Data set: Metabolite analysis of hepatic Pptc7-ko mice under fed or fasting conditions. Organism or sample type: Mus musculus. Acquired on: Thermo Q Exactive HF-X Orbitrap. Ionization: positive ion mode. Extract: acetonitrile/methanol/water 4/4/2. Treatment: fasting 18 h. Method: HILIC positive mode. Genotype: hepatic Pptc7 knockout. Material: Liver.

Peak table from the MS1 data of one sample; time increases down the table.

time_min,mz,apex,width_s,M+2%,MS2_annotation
8.15,388.3059,7.6e6,5,3,CAR 14:0;O; C21H41NO5 [M+H]+
8.15,494.3242,4.5e6,3,-,
8.20,166.0863,3.0e7,8,-,C9H12NO2+
8.20,120.0810,8.7e6,8,-,C8H10N+
8.23,160.1332,9.2e6,5,-,
8.24,358.2586,3.3e6,3,-,
8.27,118.1229,8.9e6,7,-,C6H16NO+
8.29,129.1024,3.8e6,22,-,C6H13N2O+
8.32,130.1228,7.9e6,7,-,C7H16NO+
8.34,260.1855,2.5e7,3,1,
8.38,132.1021,1.4e8,5,-,
8.38,86.0970,3.1e7,18,-,
8.38,176.0657,1.2e7,7,-,
8.40,88.0763,1.4e7,7,-,
8.42,160.0757,3.9e6,3,-,
8.50,174.1490,1.2e8,5,-,
8.54,205.0971,8.4e6,5,-,C11H13N2O2+
8.54,188.0705,4.6e6,5,-,
8.56,246.1700,7.2e6,5,1,
8.56,721.5069,7.2e6,22,12,
8.56,134.1176,7.1e6,18,-,C6H16NO2+
8.57,101.0714,3.5e6,3,-,C4H9N2O+
8.59,102.0918,5.1e6,5,-,
8.68,116.1073,3.8e6,6,-,C6H14NO+
8.75,268.9983,3.4e6,63,-,
8.86,232.1544,2.7e7,6,1,C11H22NO4+
8.86,150.0584,9.7e6,7,5,Methionine; C5H11NO2S [M+H]+
8.98,222.0549,5.7e6,58,-,
9.02,181.0284,3.0e7,58,-,
9.02,222.0050,7.6e6,37,-,
9.02,186.9954,6.4e6,48,-,
9.02,262.9815,4.7e6,34,-,
9.03,104.9927,1.2e7,65,-,
9.03,150.1125,5.0e6,5,-,
9.03,146.0189,4.6e6,65,-,
9.04,144.1020,5.4e7,6,-,
9.05,143.1180,4.7e6,5,-,C7H15N2O+
9.05,202.1550,3.4e6,5,-,
9.06,165.0509,1.1e7,72,-,
9.06,140.0018,3.5e6,58,-,
9.07,148.1332,1.1e7,8,-,C7H18NO2+
9.07,132.1020,9.1e6,7,-,C6H14NO2+
9.17,177.1346,5.6e6,4,-,
9.18,162.0501,3.6e6,8,-,
9.19,176.1394,2.2e7,5,2,
9.19,118.0027,3.3e6,7,-,
9.19,181.0946,4.2e6,6,-,
9.21,257.1471,1.7e8,5,1,C10H22N2NaO4+
9.21,273.1210,3.5e6,4,6,C10H22KN2O4+
9.23,118.0866,9.4e8,6,-,
9.23,140.0683,2.3e8,7,-,
9.23,235.1652,2.5e7,4,-,
9.23,156.0421,2.0e7,6,8,
9.23,216.0543,4.4e6,6,-,
9.23,119.0835,4.0e6,6,-,
9.24,72.0814,1.1e7,5,-,
9.25,221.1859,5.9e7,4,1,
9.29,104.1762,3.5e6,7,-,
9.33,104.1075,7.0e8,13,-,C5H14NO [M]+
9.33,105.1107,4.2e7,13,-,
9.37,218.1386,1.9e7,6,1,
9.40,134.1176,3.5e7,7,-,C6H16NO2+
9.40,182.0811,1.0e7,5,-,Tyrosine; C9H11NO3 [M+H]+
9.47,189.0869,3.2e6,5,-,Aceglutamide; C7H12N2O4 [M+H]+
9.48,130.0864,9.6e6,5,-,C6H12NO2+
9.48,211.0689,3.1e6,5,-,
9.61,160.0369,3.4e6,5,-,C7H7NNaO2+
9.62,138.0550,2.1e7,5,-,3-Pyridylacetic acid; C7H7NO2 [M+H]+
9.64,137.0710,8.0e6,10,-,1-Methylnicotinamide; C7H9N2O [M]+
9.66,276.1805,9.4e6,7,1,CAR 6:0;O; C13H25NO5 [M+H]+
9.71,141.0659,1.1e7,12,-,
9.71,174.1237,5.6e6,6,-,C7H16N3O2+
9.72,204.1343,1.6e7,6,1,C8H18N3O3+
9.74,104.0712,4.6e7,5,1,
9.77,116.0710,1.2e8,5,-,
9.77,70.0658,7.2e6,5,-,
9.77,117.0742,7.1e6,5,-,
9.79,183.0434,1.6e7,4,4,C4H11N2O4S+
9.79,205.0253,3.8e6,4,-,
9.87,245.1608,5.0e6,6,3,C10H21N4O3+
9.89,262.1649,4.5e7,7,1,CAR 5:0;O; C12H23NO5 [M+H]+
9.90,168.0437,7.2e6,5,4,
9.91,167.0737,2.7e7,8,4,
9.96,359.1035,3.7e6,3,4,
9.96,356.2067,3.6e6,4,2,CAR 11:3;O2; C18H29NO6 [M+H]+
9.97,148.0968,9.6e6,4,1,C6H14NO3+
9.97,786.1645,5.9e6,4,9,
9.97,157.0608,4.9e6,11,-,C6H9N2O3+
9.98,146.0812,9.1e6,3,-,C6H12NO3+
9.98,189.1233,5.0e6,3,-,
10.00,106.0867,5.5e7,9,1,C4H12NO2+
10.00,88.0763,5.3e6,10,-,
10.04,164.0739,3.1e6,6,-,C6H14NO2S+
10.05,120.1021,1.4e7,5,-,C5H14NO2+
10.06,358.2222,5.1e6,4,-,CAR 11:2;O2; C18H31NO6 [M+H]+
10.06,161.0920,3.9e6,3,-,
10.08,148.0038,7.5e6,9,5,
10.08,523.0480,3.1e6,8,-,
10.12,108.0117,4.5e6,5,-,
10.13,126.0222,7.3e8,6,5,C2H8NO3S+
